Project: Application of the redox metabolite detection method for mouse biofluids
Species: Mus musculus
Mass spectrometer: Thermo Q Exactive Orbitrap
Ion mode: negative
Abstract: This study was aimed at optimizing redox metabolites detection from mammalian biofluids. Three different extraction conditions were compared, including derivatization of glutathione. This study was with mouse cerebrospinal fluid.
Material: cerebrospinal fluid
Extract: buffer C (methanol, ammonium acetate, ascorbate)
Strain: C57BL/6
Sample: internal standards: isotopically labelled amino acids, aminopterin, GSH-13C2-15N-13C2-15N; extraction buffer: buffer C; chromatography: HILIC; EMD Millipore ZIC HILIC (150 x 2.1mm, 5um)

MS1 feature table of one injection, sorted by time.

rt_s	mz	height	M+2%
128	166.044	2.9e4	-
128	165.997	2.8e4	-
128	159.066	2.6e4	-
128	187.061	2.5e4	-
128	253.144	2.5e4	-
128	221.082	2.4e4	-
130	149.010	5.8e4	-
130	394.965	5.5e4	-
130	167.038	3.8e4	-
130	173.118	3.5e4	-
130	283.120	2.3e4	-
131	153.092	2.9e4	-
133	180.989	2.5e4	-
134	185.118	4.5e4	-
134	96.009	2.5e4	-
134	221.182	2.4e4	-
134	130.993	2.4e4	-
136	146.966	8.1e4	-
136	207.058	3.5e4	-
136	93.019	3.4e4	-
137	130.095	3.3e4	-
137	125.900	2.5e4	-
137	225.008	2.2e4	-
137	331.140	2.2e4	-
140	76.970	2.5e5	-
140	228.160	6.2e4	-
140	141.056	2.5e4	-
140	143.035	2.2e4	-
142	171.103	1.5e5	-
142	170.028	8.1e4	-
142	323.089	7.9e4	-
142	232.924	4.9e4	-
142	111.045	3.5e4	-
142	145.087	2.6e4	-
142	163.051	2.3e4	-
142	194.940	2.2e4	-
143	185.028	1.6e5	-
143	207.012	1.1e5	-
145	263.067	7.8e4	-
145	163.076	5.1e4	-
146	175.025	2.4e5	-
146	128.997	1.9e5	-
146	341.099	1.8e5	-
146	206.057	9.6e4	-
146	347.018	7.4e4	-
146	419.003	5.6e4	-
146	147.056	5.4e4	-
146	279.099	5.2e4	-
146	398.230	5.1e4	-
146	305.078	4.0e4	-
146	339.084	3.4e4	-
146	213.964	3.2e4	-
146	187.049	3.0e4	-
146	223.072	2.9e4	-
146	287.051	2.6e4	-
146	277.083	2.2e4	-
147	513.066	3.7e4	-
147	579.159	3.2e4	-
147	249.088	2.8e4	-
148	757.139	2.5e5	-
148	122.025	2.3e5	-
148	133.041	1.9e5	-
148	112.040	1.7e5	-
148	109.041	1.7e5	-
148	137.036	1.6e5	-
148	139.051	1.5e5	-
148	140.035	1.3e5	-
148	253.046	1.3e5	-
148	394.118	1.2e5	39
148	117.046	1.1e5	-
148	95.025	1.1e5	-
148	336.977	1.0e5	-
148	94.030	9.6e4	-
148	111.056	9.4e4	-
148	93.046	9.3e4	-
148	267.098	7.0e4	-
148	491.105	6.3e4	-
148	103.030	6.3e4	-
148	425.108	6.1e4	-
148	199.007	5.0e4	-
148	261.088	4.6e4	-
148	123.020	4.1e4	-
148	190.145	3.9e4	-
148	309.101	3.7e4	-
148	84.045	3.6e4	-
148	181.062	3.5e4	-
148	298.156	3.5e4	-
148	267.144	3.3e4	-
148	93.019	3.3e4	-
148	122.038	3.3e4	-
148	773.112	3.3e4	-
148	275.007	3.1e4	-
148	252.073	2.9e4	-
148	679.048	2.9e4	-
148	124.040	2.9e4	-
148	238.049	2.8e4	-
148	157.051	2.7e4	-
148	448.140	2.4e4	-
148	281.078	2.4e4	-
148	563.244	2.4e4	-
